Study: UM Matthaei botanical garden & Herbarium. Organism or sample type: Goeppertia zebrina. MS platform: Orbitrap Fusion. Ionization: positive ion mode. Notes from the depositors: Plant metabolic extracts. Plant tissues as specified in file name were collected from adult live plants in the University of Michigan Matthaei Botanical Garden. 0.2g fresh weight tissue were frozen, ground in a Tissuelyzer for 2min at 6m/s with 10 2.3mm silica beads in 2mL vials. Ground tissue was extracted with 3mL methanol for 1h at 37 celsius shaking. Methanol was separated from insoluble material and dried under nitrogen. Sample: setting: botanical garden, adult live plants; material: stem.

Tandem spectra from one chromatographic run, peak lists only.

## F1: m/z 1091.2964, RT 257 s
107.049   89
119.049   28
147.044   44
231.065   88
255.065   22
273.075   84
274.047   30
275.091   37
285.075   34
287.055   28
303.050   20
391.080   100
393.097   49
403.080   36
409.092   26
411.106   21
421.091   57
547.160   23

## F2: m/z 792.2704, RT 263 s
176.047   5
177.054   8
181.086   8
191.070   10
205.050   14
206.057   24
207.065   100
209.080   20
210.089   13
337.024   4
351.107   8
367.103   7
368.114   3
369.117   11
385.125   5
402.771   3
417.727   4
521.130   25

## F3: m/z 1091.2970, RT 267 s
107.049   89
119.049   30
123.044   22
147.044   45
231.065   91
255.065   28
273.075   74
274.047   29
275.091   27
285.075   29
287.055   28
377.101   21
391.080   100
393.098   45
403.080   35
409.092   25
411.107   24
421.090   58

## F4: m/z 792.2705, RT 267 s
176.047   5
177.055   6
181.086   3
182.094   2
191.070   9
205.050   16
206.057   17
207.065   100
209.081   21
210.088   10
223.060   2
350.098   2
351.107   6
367.101   6
368.109   3
369.118   11
385.127   4
521.128   20

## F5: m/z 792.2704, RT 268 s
149.060   4
175.040   2
176.046   3
177.055   7
181.050   3
181.086   2
191.070   7
192.079   2
205.050   18
206.057   15
207.065   100
209.081   17
210.088   13
351.106   9
367.101   7
369.118   13
385.129   5
521.128   22

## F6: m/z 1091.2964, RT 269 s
107.049   93
119.049   28
139.039   19
147.044   50
231.065   100
255.065   29
273.075   84
274.047   26
275.091   28
285.076   27
287.055   23
377.101   24
391.080   94
393.097   44
403.079   35
409.091   28
421.091   45
547.161   23

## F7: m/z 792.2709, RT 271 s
149.059   4
175.039   2
176.047   7
177.055   7
179.070   3
181.086   5
191.070   8
205.049   17
206.057   16
207.065   100
209.081   21
210.088   12
223.060   3
351.107   7
367.102   6
369.118   12
385.127   5
521.129   21

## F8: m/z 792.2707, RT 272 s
149.060   4
176.047   7
177.054   5
181.086   5
191.070   7
205.049   16
206.057   14
207.065   100
209.081   20
210.089   11
223.060   2
351.106   6
367.101   6
368.110   3
369.118   13
385.129   4
397.127   3
521.128   20

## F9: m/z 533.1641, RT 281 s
63.002   4
146.873   6
167.070   28
175.075   15
187.075   9
191.070   5
250.295   5
273.066   4
313.054   5
321.112   10
341.141   8
353.138   8
431.348   5
524.090   4
533.162   100

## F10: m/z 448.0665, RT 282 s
66.038   2
91.876   2
95.996   2
146.852   2
158.969   2
264.028   4
348.979   2
360.048   3
388.046   10
406.054   14
416.038   7
420.074   12
448.066   100

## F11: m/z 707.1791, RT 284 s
82.872   7
108.893   6
137.892   6
207.066   9
337.079   16
450.833   8
553.149   43
603.959   8
649.611   8
672.710   8
707.177   100

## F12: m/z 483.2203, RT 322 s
333.079   18
335.094   80
337.100   2
337.139   3
483.220   100

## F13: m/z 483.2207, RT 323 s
65.068   3
140.088   3
154.091   3
203.956   3
333.079   17
335.094   73
337.104   5
337.142   8
483.220   100

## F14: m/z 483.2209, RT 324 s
333.079   12
335.094   56
483.220   100

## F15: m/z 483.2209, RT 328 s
118.944   1
158.187   1
217.160   2
333.079   22
335.094   11
337.106   3
337.143   3
383.149   5
385.154   4
483.220   100

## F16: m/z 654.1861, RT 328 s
121.028   15
229.086   8
291.100   9
337.109   13
351.124   11
368.127   7
383.149   100
464.687   7

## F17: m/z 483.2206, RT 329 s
88.879   3
306.777   4
333.078   19
335.094   17
337.104   8
337.143   6
383.150   8
385.153   11
483.219   100

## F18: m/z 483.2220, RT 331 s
127.040   3
157.997   3
175.112   10
217.159   100
235.145   5
235.169   62
236.192   3
333.078   10
335.094   11
483.219   86

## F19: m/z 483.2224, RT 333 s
54.010   3
169.901   4
175.112   5
217.159   100
235.169   52
269.792   3
302.336   4
306.018   3
320.159   4
321.159   8
333.079   12
335.093   7
348.002   4
397.343   3
423.727   4
461.358   4
483.220   60

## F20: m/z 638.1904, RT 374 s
50.992   7
90.016   5
186.993   6
229.085   11
236.029   7
247.096   6
323.214   8
327.056   8
337.223   10
337.265   14
383.148   100
481.121   8
505.190   8
519.151   6
588.421   8

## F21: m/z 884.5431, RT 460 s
473.197   3
517.223   3
530.232   3
533.218   18
534.225   7
545.218   33
546.223   3
547.234   19
548.237   13
562.257   6
574.221   3
605.239   34
606.246   27
607.254   20
608.258   16
852.515   6
856.544   3
884.543   100

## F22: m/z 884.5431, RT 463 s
473.196   3
474.205   4
517.221   3
530.230   3
533.218   15
534.225   8
545.218   31
547.233   19
548.237   12
562.256   5
574.220   5
605.239   33
606.246   27
607.253   17
608.258   15
852.516   6
856.544   3
884.543   100

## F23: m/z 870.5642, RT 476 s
459.218   3
460.225   2
492.252   2
516.250   1
519.239   11
520.246   8
531.239   12
532.245   1
533.255   6
534.256   1
548.278   6
560.240   2
591.260   10
592.266   28
593.274   6
594.280   4
838.537   3
870.563   100

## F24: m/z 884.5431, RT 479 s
473.196   3
474.203   4
506.229   3
517.222   4
533.218   20
534.225   10
545.218   35
546.226   3
547.234   15
548.237   9
562.258   7
574.219   5
605.239   39
606.246   32
607.254   12
608.258   9
852.517   8
884.543   100

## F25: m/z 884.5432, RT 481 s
473.197   2
474.207   3
506.233   3
517.225   3
533.217   18
534.224   8
545.218   32
546.222   2
547.233   15
548.237   8
562.258   7
574.219   4
605.239   33
606.246   29
607.254   10
608.258   10
852.518   7
884.543   100

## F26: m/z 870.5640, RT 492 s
459.217   3
460.226   2
492.250   2
516.252   1
519.238   10
520.246   7
531.239   10
532.243   1
533.254   6
534.259   1
548.278   5
560.242   2
591.260   11
592.266   27
593.275   7
594.279   4
838.539   3
870.563   100

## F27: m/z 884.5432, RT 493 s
473.196   4
474.202   4
517.220   3
530.230   3
533.218   15
534.226   7
545.218   30
546.222   2
547.233   17
548.235   9
562.260   5
574.220   4
605.239   32
606.246   28
607.253   14
608.258   12
852.514   6
884.542   100

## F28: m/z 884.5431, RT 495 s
474.203   4
517.225   4
533.219   18
534.224   8
545.218   31
546.221   2
547.233   20
548.237   11
562.256   6
574.218   4
579.258   3
605.239   37
606.246   30
607.253   17
608.258   15
852.514   7
856.545   3
884.542   100

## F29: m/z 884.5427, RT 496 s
473.196   3
474.203   3
530.231   3
533.217   16
534.223   8
545.218   31
546.222   2
547.233   17
548.238   10
562.257   6
574.223   3
605.239   33
606.245   28
607.253   16
608.258   16
852.518   7
856.542   2
884.542   100

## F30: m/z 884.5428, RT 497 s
474.206   3
506.230   2
517.223   3
533.218   16
534.225   8
545.218   31
546.220   2
547.233   19
548.237   10
562.257   5
574.214   3
605.239   32
606.246   29
607.252   15
608.258   15
852.516   6
856.538   3
884.542   100

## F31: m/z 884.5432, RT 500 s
473.199   4
474.204   3
517.221   3
530.230   3
533.219   16
534.225   8
545.218   32
547.234   17
548.237   11
562.256   8
574.223   4
605.239   38
606.246   27
607.253   16
608.258   14
852.513   6
856.545   2
884.542   100

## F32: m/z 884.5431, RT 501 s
474.205   4
506.231   2
530.230   3
533.217   16
534.224   9
545.218   32
546.223   3
547.233   18
548.238   10
562.258   7
574.218   3
605.239   33
606.246   27
607.254   14
608.257   13
852.514   7
856.550   3
884.542   100

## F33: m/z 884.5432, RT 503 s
473.198   3
474.204   3
517.222   3
530.230   2
533.217   17
534.226   8
545.218   31
546.225   2
547.233   17
548.236   9
562.257   7
574.220   4
605.239   34
606.246   28
607.253   14
608.258   12
852.517   6
884.543   100

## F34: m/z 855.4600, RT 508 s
72.031   4
264.969   8
282.979   28
300.991   26
313.273   20
317.178   14
335.259   11
359.030   6
577.235   87
595.244   19
599.220   86
617.227   9
618.267   6
657.966   5
706.600   7
841.168   6
855.458   100

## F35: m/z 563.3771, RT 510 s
60.091   4
177.088   98
193.120   15
207.099   100
223.130   57
253.140   58
272.281   6
283.152   16
329.193   11
337.137   13
337.174   12
369.224   7
